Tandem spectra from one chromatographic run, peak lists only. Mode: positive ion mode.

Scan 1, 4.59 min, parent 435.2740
strong (>30%): 435.2690
medium (5-30%): 120.0795 151.1154 159.1163 194.1290 201.0845 227.1279 229.1369 245.1351 246.1450 281.1741 304.2698 309.1808 319.1862 333.2086 341.2562 350.1832 368.1744 375.2138 378.2151 433.2572 433.2899

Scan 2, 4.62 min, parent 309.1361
strong (>30%): 309.1338
medium (5-30%): 153.0834 157.0534 161.1293 175.0782 177.0549 193.1146 198.1932 209.1483 213.1590 237.1579 245.1127 247.1680 260.1079 274.1929 276.1072 291.1892 292.1926 292.2203 293.2081 307.2790
weak (<5%): 174.0903

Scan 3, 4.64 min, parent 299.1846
strong (>30%): 299.1830
medium (5-30%): 127.1155 209.0437 209.1732 240.2401 247.1643 248.2397 249.0583 249.1531 254.2523 256.2354 257.2415 259.1223 266.2464 275.2615 280.2055 281.1696 283.2284
weak (<5%): 241.0923

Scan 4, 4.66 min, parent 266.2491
strong (>30%): 266.2509
medium (5-30%): 127.1127 129.0561 177.1257 229.1926 234.2210 236.2324 239.2358 246.2113 247.1632 264.2404

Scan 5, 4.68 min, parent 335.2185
strong (>30%): 335.2172
medium (5-30%): 221.1193 245.0920 317.2095
weak (<5%): 101.0574 159.0778 167.0638 203.0112 224.0963 237.1222 239.2098 244.1358 272.2083 277.2087 293.0865 296.8855 300.2073 311.0518 317.2467 319.2776 333.2225 333.2806

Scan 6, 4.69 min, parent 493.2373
strong (>30%): 249.1071 493.2424
medium (5-30%): 113.0613 133.0977 175.1123 181.0736 183.1046 209.1190 211.1011 227.1686 245.1372 249.1581 251.1636 267.2471 305.1446 311.1874 400.2469 457.2654 476.2377 477.3443 491.2644 491.3102

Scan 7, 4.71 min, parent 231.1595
strong (>30%): 231.1627
medium (5-30%): 122.1042 151.9855 172.1411 203.1279 213.1527
weak (<5%): 132.0890

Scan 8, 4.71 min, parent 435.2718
strong (>30%): 435.2697
medium (5-30%): 187.1349 201.0954 237.1485 260.0946 265.1521 293.1800 389.2297 397.2440 417.2539 433.2194 433.2491
weak (<5%): 151.1075 209.1652 265.1387 274.1633 315.1885 318.2096 331.1161 335.1462 335.1749 419.2214

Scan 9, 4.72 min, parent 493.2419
strong (>30%): 151.1074 292.1898 305.1367 309.1823 317.2180 333.1199 491.2674 491.3021 493.2461
medium (5-30%): 167.1409 181.1243 233.0703 249.1061 262.0526 263.1088 315.1533 317.1779 341.1408 350.1849 376.2115 439.2325 442.1808

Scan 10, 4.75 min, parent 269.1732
strong (>30%): 269.1696
medium (5-30%): 95.0821 109.1006 111.0802 121.0955 129.0913 155.1076 188.0765 195.0961 223.1278 229.2276 234.0767 245.0757 245.1965 252.2321
weak (<5%): 251.2332

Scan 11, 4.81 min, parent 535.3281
strong (>30%): 533.3129 535.3277
medium (5-30%): 95.0498 133.0867 159.1183 164.0798 175.1066 193.1280 207.0996 209.1470 225.1129 276.1349 321.0926 333.1646 353.2029 365.1829 398.1519 417.2228 420.2364 431.1730 477.3069 533.2039

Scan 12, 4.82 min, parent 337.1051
strong (>30%): 335.2147 337.1008
medium (5-30%): 107.0527 123.0435 126.1004 155.1090 211.0748 217.1290 236.1600 237.0765 239.1480 255.1518 273.1684 275.1992 293.1686 300.1666 301.1873 304.1752 317.2070 318.1610 335.2934
weak (<5%): 299.9881

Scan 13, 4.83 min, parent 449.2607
strong (>30%): 449.2576
medium (5-30%): 121.0385 153.0958 161.0786 163.0798 165.0893 174.0778 174.1018 175.0712 217.1658 229.1437 249.1849 255.2251 304.2355 354.2020 368.1313 375.2600 412.3069 415.2178 429.3234 431.2683 447.2438

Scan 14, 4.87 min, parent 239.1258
strong (>30%): 239.1243
medium (5-30%): 163.0771

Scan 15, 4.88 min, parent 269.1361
strong (>30%): 269.1364
medium (5-30%): 135.1217 138.1415 160.0904 211.0967 211.1984 229.2225 234.2012 238.0495 252.1995 263.0538
weak (<5%): 251.1985 251.2424

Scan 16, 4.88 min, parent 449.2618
strong (>30%): 449.2551
medium (5-30%): 97.0982 120.1013 140.0662 172.1160 207.0972 215.1807 223.1279 227.1197 234.1107 234.1452 254.1593 277.1379 280.1752 325.1597 327.1993 337.0961 429.2565 430.3092 431.2489 447.2381 447.3234

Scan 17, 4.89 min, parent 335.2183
strong (>30%): 335.2153
medium (5-30%): 111.0797 119.0851 121.0618 245.0658 287.1898 288.2434 317.2132 333.1713 333.2035
weak (<5%): 83.0444 99.0431 123.0830 130.0682 252.2411 255.1673 257.1572 262.2588 277.1821 311.1824 317.2589 317.2804

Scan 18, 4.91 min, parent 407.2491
strong (>30%): 121.0342 127.0756 162.0983 344.1848 370.1985 389.2425 405.2166
medium (5-30%): 115.0427 139.0513 159.0968 169.1228 193.1187 205.0898 231.1396 251.1866 276.1448 282.0459 283.1489 314.1845 343.1253 363.2154 385.1820

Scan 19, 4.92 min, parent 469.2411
strong (>30%): 469.2359
medium (5-30%): 124.0822 127.0352 143.0396 143.0858 154.0987 179.1029 197.0830 211.0912 215.1414 235.1356 251.1171 264.1596 269.0703 316.2878 354.1756 411.2224 431.2484 449.2489 449.2994 466.3421 467.2587

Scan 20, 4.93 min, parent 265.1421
strong (>30%): 265.1388
medium (5-30%): 109.0281 109.1079 131.0738 147.1194 161.0893 177.1680 248.1302 249.1739 263.2493
weak (<5%): 95.0893

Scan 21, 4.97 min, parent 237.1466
strong (>30%): 237.1447
medium (5-30%): 97.1018 123.1150 163.0746 207.0736 232.0211

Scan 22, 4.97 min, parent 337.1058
strong (>30%): 82.0290 335.1945 335.2219
medium (5-30%): 93.0683 95.0831 159.0750 163.1093 167.1057 211.0927 253.1779 272.2237 281.2683 285.1830 289.2219 296.2339 301.1827 302.1726 313.1408 317.1749 319.2531 320.2008 335.2972

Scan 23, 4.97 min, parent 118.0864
strong (>30%): 118.0859
medium (5-30%): 101.0259

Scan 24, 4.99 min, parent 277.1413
strong (>30%): 277.1432
medium (5-30%): 91.0534 151.0710 167.1023 185.1260 191.0860 198.1952 201.1744 207.1351 230.0020 235.0646 239.2016 241.1567 243.2266 248.1962 260.1719 261.2512
weak (<5%): 87.8616

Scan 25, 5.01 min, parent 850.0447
strong (>30%): 807.9966
medium (5-30%): 149.0922 165.0615 172.1267 177.0961 187.0697 299.1908 339.1427 351.2281 423.2354 450.9283 518.3246 521.2953 523.3129 533.2520 635.3448 675.9623 695.9933 791.5182 809.0054 810.0148 850.0450

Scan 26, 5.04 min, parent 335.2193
strong (>30%): 134.1078 166.1072 196.1059 316.2814 333.2036
medium (5-30%): 111.0806 138.1367 151.0967 161.0947 195.1335 201.1708 209.1186 217.0379 220.1059 247.0261 251.0935 253.1870 273.2627 275.1675 289.1860 317.2166 318.2360

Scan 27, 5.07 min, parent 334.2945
strong (>30%): 334.2911
medium (5-30%): 109.0612 109.1024 111.1131 123.1205 149.0608 163.0774 169.0831 174.0517 183.0935 203.1379 226.1349 268.1695 289.0748 317.1706 317.2635 319.1849
weak (<5%): 275.0475 293.0947 297.1919 318.2509 326.1758

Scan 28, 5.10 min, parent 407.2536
strong (>30%): 407.2501
medium (5-30%): 95.0819 109.0508 118.0847 121.0364 121.0974 125.0574 139.0476 143.0830 144.0570 155.1456 158.1040 173.1349 202.1531 215.1796 237.1532 251.1292 262.1100 339.2280 389.2506 390.2459 405.2176

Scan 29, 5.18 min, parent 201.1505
strong (>30%): 109.0972 155.1045

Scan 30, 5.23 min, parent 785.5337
strong (>30%): 268.2622 371.3251
medium (5-30%): 269.2658 372.3300

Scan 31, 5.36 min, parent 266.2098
strong (>30%): 266.2112
medium (5-30%): 151.1089 218.1181 222.2300 225.1347 247.0857

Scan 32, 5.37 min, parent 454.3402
strong (>30%): 454.3446
medium (5-30%): 89.0616 91.0515 143.1048 167.0669 192.0708 239.1886 258.1555 258.1910 262.1433 265.1409 269.1505 272.2116 276.1858 295.1503 310.1493 408.3370 409.3396 417.2931 435.1837 451.3174 452.2704

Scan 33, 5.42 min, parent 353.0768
strong (>30%): 353.0790
medium (5-30%): 105.0322 119.0864 125.0912 149.0619 175.1398 189.0988 219.0997 219.1729 261.2332 268.0083 291.1990 293.2193 294.2200 297.2138 301.0269 312.1623 316.1994 317.2461 336.2886 339.2123 351.2113

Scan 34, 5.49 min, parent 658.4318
strong (>30%): 326.3112 344.3186 345.3182
medium (5-30%): 93.0710 175.1147 227.1327 241.1582 262.1781 279.1710 279.2950 290.2570 291.2231 309.1803 309.2911 313.2126 318.1899 333.1998 338.1084 379.2166 401.2802 602.3978 622.3703

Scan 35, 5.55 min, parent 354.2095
strong (>30%): 313.1797 331.1930
medium (5-30%): 159.1129 171.0099 186.0267 214.1615 219.2187 236.1016 247.1425 259.2107 314.1843 332.1925 333.1823
weak (<5%): 99.0441 107.0523 149.1264 173.1298 200.0491 203.1435 261.2239 335.2587 335.3168

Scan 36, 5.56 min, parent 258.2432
strong (>30%): 258.2461
medium (5-30%): 103.0758 147.1108 151.1146 171.1168 177.1642 179.1766 195.1162 203.1753 205.0911 235.0078 239.1946 240.2018 240.2667 241.1957

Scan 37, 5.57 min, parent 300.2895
strong (>30%): 117.0559 282.2825 298.3097 300.2935
medium (5-30%): 91.0527 135.1179 149.1345 179.1068 181.1219 181.1562 189.1784 221.1880 226.2177 248.1665 252.2657 253.1913 265.2393 266.2263 275.2591 276.2716 283.2897 286.0597

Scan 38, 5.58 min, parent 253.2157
strong (>30%): 81.0720 96.0877 99.0777 133.0978 139.1423 148.1165 151.1503 161.0936 165.1275 171.1167 178.1209 197.1497 217.1898 219.2149 225.1110 235.1468 235.2078 237.1066 237.2298

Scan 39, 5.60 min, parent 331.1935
strong (>30%): 253.2148 284.2909 296.2968 314.3063
medium (5-30%): 106.0524 121.0642 157.1019 182.1112 187.1139 191.1364 197.0139 204.1157 227.1971 263.2135 265.1424 266.3044 268.2639 277.2093 279.2510 286.2794 313.2602 315.2307

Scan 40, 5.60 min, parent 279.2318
strong (>30%): 94.0771 95.0833 107.0844 121.1000 123.1132 127.1098 147.1137 167.1061 169.0983 187.1453 233.1290 244.2184 277.2142
medium (5-30%): 109.0996 119.1235 125.1016 135.1109 243.2036 263.1927

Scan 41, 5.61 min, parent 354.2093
strong (>30%): 313.1842 331.1973
medium (5-30%): 95.0886 107.0844 111.0805 142.9357 151.0783 155.1106 175.1129 175.1378 185.0206 187.1287 205.1237 245.2227 292.2445 314.1868 332.2014 333.1795 335.2563 337.2334 352.2452 354.2115

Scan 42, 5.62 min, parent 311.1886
strong (>30%): 85.0994 293.2132
medium (5-30%): 123.1100 125.0973 127.1506 128.1526 141.0880 162.0264 167.1021 169.1873 171.0118 171.1091 191.0970 241.1121 245.2338 247.2461 256.1874 268.2634 292.1903 293.1749 294.2147 309.1749

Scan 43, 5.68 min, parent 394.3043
strong (>30%): 394.3014
medium (5-30%): 110.0718 128.0819 149.1314 156.0803 189.1655 197.0324 199.1362 219.0415 222.1823 225.1808 229.1943 253.1398 265.1478 296.2315 303.1883 315.2840 316.2029 332.2354 355.1428 357.2510 375.2527

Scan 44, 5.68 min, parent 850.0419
strong (>30%): 807.9962 850.0422
medium (5-30%): 165.0962 227.9284 248.9217 277.1358 319.9377 391.9255 431.9454 471.9650 483.2446 491.1841 542.3092 543.9823 555.4131 563.9655 621.3049 635.9758 675.9820 809.0085 809.9962 847.4804

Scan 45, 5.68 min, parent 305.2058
strong (>30%): 217.1398 245.1750
medium (5-30%): 93.0678 107.0702 113.0590 163.1101 199.1255 203.1289 209.0389 218.1470 224.1387 242.1556 246.1760 247.1795 259.1605 260.2512 264.2268 265.0662 287.1973 288.1892 289.2288 303.1924

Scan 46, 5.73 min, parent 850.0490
strong (>30%): 807.9950 809.0092 850.0448
medium (5-30%): 183.0393 227.9244 319.9353 359.9480 449.9617 655.9803 675.9877 676.9787 848.4951
weak (<5%): 226.1535 246.9398 293.1778 309.3008 336.9379 441.9996 523.9459 563.9614 635.9659 847.4237

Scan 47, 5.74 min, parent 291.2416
strong (>30%): 107.0958 115.0758 123.1122 147.1181 153.0893 177.1202 192.1394 195.1535 223.1370 223.1735 255.2324 256.2206 263.0901 275.2100
medium (5-30%): 95.0808 95.9689

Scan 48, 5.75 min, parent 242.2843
strong (>30%): 242.2879
medium (5-30%): 117.0729 121.1049 135.1171 141.0857 171.1260 179.1824 195.1049 197.1868 223.2038 224.2201 225.1800 225.2036

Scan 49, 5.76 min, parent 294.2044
strong (>30%): 294.2008
medium (5-30%): 129.1309 133.1026 157.1508 247.1680 249.1554 275.1932 277.1305 277.2048
weak (<5%): 93.0687 107.0717 165.1309 186.8021 194.1251 220.1815 267.1559 276.0704 276.1879

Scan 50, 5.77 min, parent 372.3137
strong (>30%): 107.0816 125.0958 165.1220 175.1121 227.0952 243.0688 243.2128 264.2646 268.2599 269.2644 270.2666 277.2564 295.2129 310.1786 347.1991 348.2292
medium (5-30%): 211.2049 253.1957 261.2261 283.2795 315.1915 355.2459

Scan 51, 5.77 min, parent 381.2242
strong (>30%): 381.2202
medium (5-30%): 144.9286 173.1266 175.1479 185.1276 197.1306 207.1331 209.1510 282.2879 291.1820 292.2314 295.2158 297.2519 303.2312 325.2440 334.1747 345.2541 351.2216 357.2057 363.1790 365.2134 379.2367

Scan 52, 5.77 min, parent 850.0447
strong (>30%): 808.0001 809.0135 850.0482
medium (5-30%): 184.0804 237.1236 247.1314 250.9120 315.2523 319.9417 359.9551 409.9379 433.2258 451.9620 471.9594 473.3279 541.9637 542.0042 563.9686 579.3004 583.9791 675.9933 847.5154

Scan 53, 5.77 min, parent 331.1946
strong (>30%): 150.0644 153.0978 239.2329 256.2102 272.2244 313.2710
medium (5-30%): 145.1132 159.1027 163.1391 191.1783 203.1389 255.1948 255.2342 269.2674 274.2263 275.2072 286.1847 295.2416 299.1864 315.2376 329.1883 329.2514

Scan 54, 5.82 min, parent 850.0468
strong (>30%): 807.9963
medium (5-30%): 319.9312 377.2074 675.9842 676.9830 809.0096 810.0256 850.0482
weak (<5%): 175.9846 227.9261 244.0248 296.2957 383.9616 408.9990 419.2614 431.9579 438.2298 493.3048 543.9596 656.9760 695.0049 809.9716

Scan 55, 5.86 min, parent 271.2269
strong (>30%): 95.0878 97.1050 155.1068 161.1331 235.2138 253.2139 271.2293
medium (5-30%): 147.1218 151.1130 153.1571 157.1253 175.1512 197.1530 202.9241 211.1407 217.1984 225.2301 230.2188 244.2028 252.2047

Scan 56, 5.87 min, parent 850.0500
strong (>30%): 808.0037 850.0549
medium (5-30%): 299.9287 431.9513 675.9768 809.0122
weak (<5%): 228.9106 543.9716 676.9874

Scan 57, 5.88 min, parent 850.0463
strong (>30%): 808.0002 850.0476
medium (5-30%): 385.2957 543.9553 563.9707 675.9894 809.0078 810.0213
weak (<5%): 236.9665 245.9345 248.9114 297.9426 391.9329 471.9606 523.9449 583.9690 655.9601 693.9874

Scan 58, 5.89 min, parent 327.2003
strong (>30%): 83.0843 85.1018 91.0538 104.0585 105.0720 109.1055 111.0781 117.0506 121.0996 171.0730 179.1446 185.0245 213.1671 217.0699 219.1678 253.2147 285.2768 289.2596 309.2507 311.1420 311.2824 325.2375

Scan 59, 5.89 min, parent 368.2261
strong (>30%): 327.2034 345.2088
medium (5-30%): 91.0568 97.0648 116.0624 121.1011 147.1224 159.0073 167.0141 169.0860 171.0100 180.1527 183.0981 185.0227 189.1240 222.1478 252.1699 253.1390 322.2989 345.1498 346.2158 366.3566

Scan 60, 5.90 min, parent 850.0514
strong (>30%): 807.9973 850.0492
medium (5-30%): 256.9718 299.9243 451.9532 563.9699 675.9779 808.9955
weak (<5%): 97.0663 173.9928 233.1851 248.9148 308.9530 319.9357 359.9423 385.2839 388.9835 564.9578 655.9625 695.9738 810.0212

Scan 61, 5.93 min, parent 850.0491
strong (>30%): 808.0030 850.0491
medium (5-30%): 359.9607 385.2916 451.9545 563.9702 675.9900 809.0117 809.9968
weak (<5%): 227.9316 245.9258 328.9732 431.9524 501.0006 523.9659 655.9701 694.0309 807.9005

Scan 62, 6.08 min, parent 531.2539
strong (>30%): 531.2515
medium (5-30%): 225.1273 347.2248 451.3536 452.3763 529.3497
weak (<5%): 97.0637 113.1324 127.0755 133.0630 165.1609 167.0839 201.1619 239.0859 263.2438 289.2091 319.2289 340.2650 373.2042 415.2804 470.3694 495.3434

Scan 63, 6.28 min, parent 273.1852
strong (>30%): 255.1735 273.1817
medium (5-30%): 197.1361 225.1249 236.2088 240.1483 256.1774 256.2328
weak (<5%): 126.1318 129.0722 159.1154 185.0884 187.1130 189.1713 191.1797 195.1354 207.2025 208.2129 213.1560 227.1105 255.2265 257.1742

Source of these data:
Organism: Homo sapiens
Instrument: maXis
Preparation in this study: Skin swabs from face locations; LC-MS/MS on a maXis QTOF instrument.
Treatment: Colgate facial cleanser
Time: day 14, 24 hours after use
Material: facial skin swab
Dataset: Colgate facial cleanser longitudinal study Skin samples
